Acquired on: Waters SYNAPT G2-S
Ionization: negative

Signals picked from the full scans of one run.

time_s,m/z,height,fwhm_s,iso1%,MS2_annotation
131,215.092,3.8e3,25,-,
131,239.056,2.9e3,32,-,
131,317.033,2.8e3,22,-,
131,401.144,2.8e3,37,-,
131,367.066,2.0e3,44,-,
131,405.175,1.8e3,50,-,
136,369.081,7.6e4,13,-,
136,175.061,4.3e4,29,-,
136,113.024,1.5e4,41,-,
136,369.027,1.1e4,24,-,
136,391.064,9.6e3,22,-,
136,220.061,6.6e3,24,-,
136,423.150,5.1e3,20,-,
136,259.118,4.1e3,24,-,
136,160.040,3.2e3,29,-,
136,301.128,2.5e3,22,-,
136,467.117,1.8e3,20,-,
136,257.102,1.6e3,41,-,
139,371.098,2.8e5,13,14,
139,218.997,2.5e5,17,-,
139,240.981,5.7e4,20,-,
139,161.024,5.6e4,17,-,
139,275.023,5.4e4,17,11,
139,159.066,5.3e4,17,-,
139,393.079,4.4e4,17,17,
139,245.012,2.9e4,12,-,
139,401.108,2.0e4,20,-,
139,377.144,1.9e4,17,15,
139,175.025,1.4e4,44,-,
139,383.097,9.4e3,17,-,
139,195.066,7.0e3,20,-,
139,135.045,6.2e3,25,-,
139,179.035,5.0e3,25,-,
139,399.127,4.4e3,17,-,
139,355.102,3.7e3,25,-,
139,484.145,3.1e3,32,-,
139,191.034,2.7e3,33,-,
139,459.148,2.4e3,25,-,
139,437.166,2.4e3,12,-,
139,463.180,2.2e3,25,-,
139,443.190,1.9e3,34,28,
144,178.051,6.1e5,12,8,
144,212.002,3.4e5,12,-,
144,250.072,1.9e5,24,-,
144,145.062,1.0e5,12,-,
144,399.165,8.3e4,12,19,
144,289.038,1.5e4,20,-,
144,383.043,1.3e4,12,-,
144,165.055,9.0e3,16,-,
144,327.072,8.8e3,20,-,
144,149.061,8.1e3,20,-,
144,210.077,7.4e3,32,-,
144,217.108,6.4e3,16,-,
144,241.108,5.2e3,29,-,
144,177.055,3.6e3,29,-,
144,403.160,3.3e3,29,23,
144,167.036,3.0e3,24,-,
144,306.101,2.4e3,41,-,
144,322.094,1.9e3,32,-,
144,419.154,1.6e3,49,-,
148,287.022,3.3e5,17,-,
148,401.180,9.1e4,17,18,
148,230.996,8.5e4,17,-,C8H7O6S-
148,241.119,4.0e4,17,13,
148,151.040,2.1e4,17,-,
148,207.066,2.1e4,17,-,
148,263.022,1.6e4,29,-,
148,171.066,4.5e3,17,-,
148,239.091,3.6e3,20,-,
148,347.133,3.3e3,17,-,
148,238.072,3.3e3,29,-,
148,335.133,3.0e3,17,-,
148,330.096,2.8e3,12,-,
148,525.122,2.8e3,20,-,
148,177.019,1.8e3,17,-,
151,371.134,9.0e4,12,-,
151,373.112,6.4e3,15,-,
151,439.122,5.7e3,29,-,
151,416.136,5.7e3,32,28,
151,357.118,4.2e3,32,24,
151,285.134,3.5e3,29,-,
151,197.081,3.5e3,20,-,
151,415.032,2.9e3,25,-,
151,395.095,1.8e3,24,-,
156,259.028,1.7e4,25,-,
156,367.102,1.7e4,20,19,
156,471.186,1.5e4,12,-,
156,425.165,9.8e3,17,-,
156,521.166,9.4e3,13,-,
156,417.176,5.0e3,17,-,
156,455.154,3.3e3,20,-,
156,329.123,2.9e3,25,-,
156,361.113,2.7e3,12,-,
156,245.139,2.0e3,20,-,
156,267.123,1.8e3,17,-,
160,201.113,7.7e4,17,-,
160,535.180,3.0e4,29,24,
160,269.101,9.8e3,20,-,
160,242.013,9.6e3,13,-,
160,190.051,8.8e3,20,-,
